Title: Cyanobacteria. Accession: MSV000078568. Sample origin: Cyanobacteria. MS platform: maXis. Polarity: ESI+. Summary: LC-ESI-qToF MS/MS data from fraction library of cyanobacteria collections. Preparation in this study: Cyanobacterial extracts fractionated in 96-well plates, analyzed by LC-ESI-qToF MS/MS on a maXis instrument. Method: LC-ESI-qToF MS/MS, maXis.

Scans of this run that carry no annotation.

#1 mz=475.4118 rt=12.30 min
121.1124 : 10
159.0567 : 10
172.1093 : 8
200.9521 : 8
226.9464 : 8
244.0586 : 8
268.9658 : 8
273.0022 : 8
347.3733 : 7
406.9282 : 8
471.3308 : 8
472.3377 : 7
472.4842 : 7
473.1116 : 12
473.3488 : 7
473.4846 : 5
475.4124 : 100

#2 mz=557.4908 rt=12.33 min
216.0893 : 6
230.9352 : 5
270.2730 : 4
279.1940 : 41
280.1582 : 6
280.1956 : 17
283.9923 : 6
307.3065 : 5
312.2879 : 5
352.9282 : 6
353.0495 : 5
357.1525 : 5
473.4850 : 5
524.4075 : 5
529.3551 : 5
541.4901 : 5
552.4807 : 4
554.3763 : 5
554.8636 : 5
555.0559 : 7
555.3514 : 6
557.4883 : 100

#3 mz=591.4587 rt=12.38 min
184.8933 : 7
216.9295 : 8
256.2555 : 7
257.2058 : 7
287.1602 : 7
316.1188 : 8
377.2262 : 8
388.8626 : 7
389.8586 : 7
398.8302 : 7
434.3591 : 7
477.9209 : 7
490.5385 : 6
495.5544 : 6
524.7887 : 7
566.8919 : 7
588.4985 : 6
589.3964 : 11
589.4826 : 6
589.5750 : 8
589.8738 : 6
591.4653 : 100

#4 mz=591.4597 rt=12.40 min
193.0876 : 8
252.8775 : 6
254.2841 : 6
269.2954 : 7
279.2128 : 6
282.3176 : 7
313.2773 : 7
314.1863 : 6
315.1926 : 7
351.2230 : 8
353.8987 : 7
388.8477 : 7
456.3030 : 7
456.8426 : 14
495.5724 : 7
524.8257 : 7
555.3229 : 7
588.5561 : 8
589.3953 : 15
589.4659 : 13
589.5061 : 6
591.4600 : 100

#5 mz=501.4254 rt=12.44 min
158.9643 : 30
184.8819 : 5
213.2256 : 6
226.9516 : 100
227.9565 : 10
228.9592 : 9
248.1422 : 6
294.9374 : 10
301.1652 : 6
320.8683 : 4
362.9279 : 10
364.9388 : 6
430.9113 : 6
434.9484 : 6
453.3190 : 5
498.7933 : 5
498.9542 : 8
499.3690 : 5
499.9016 : 6
501.4199 : 22

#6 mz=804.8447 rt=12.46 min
146.1176 : 100
147.0974 : 8
147.1469 : 10
158.9634 : 25
226.9502 : 54
228.9524 : 8
235.1247 : 10
327.2200 : 12
362.9238 : 30
430.9103 : 40
431.9196 : 9
456.9154 : 9
493.2799 : 9
498.9012 : 24
522.5930 : 11
566.8903 : 10
567.8822 : 13
606.4698 : 10
634.8741 : 27
702.8633 : 13
801.6465 : 9
802.6786 : 11

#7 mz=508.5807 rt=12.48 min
157.1273 : 5
184.8935 : 5
226.9514 : 4
256.2653 : 9
301.2068 : 5
312.3260 : 6
320.6862 : 5
370.7986 : 5
439.2137 : 5
442.0002 : 5
452.7940 : 5
463.1481 : 5
464.5154 : 5
465.5197 : 5
472.0871 : 5
505.4035 : 5
505.5084 : 5
506.5657 : 10
506.8142 : 5
508.5803 : 100

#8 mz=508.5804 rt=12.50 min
111.0891 : 5
163.1161 : 6
220.1133 : 5
226.9533 : 14
228.2333 : 7
234.0795 : 6
249.1469 : 5
256.2903 : 9
263.1162 : 6
294.9465 : 5
320.8541 : 5
356.3972 : 6
464.5249 : 5
469.0654 : 5
471.1108 : 6
471.2577 : 6
474.3087 : 8
474.8116 : 5
505.5126 : 9
505.9861 : 5
506.5621 : 5
508.5807 : 100
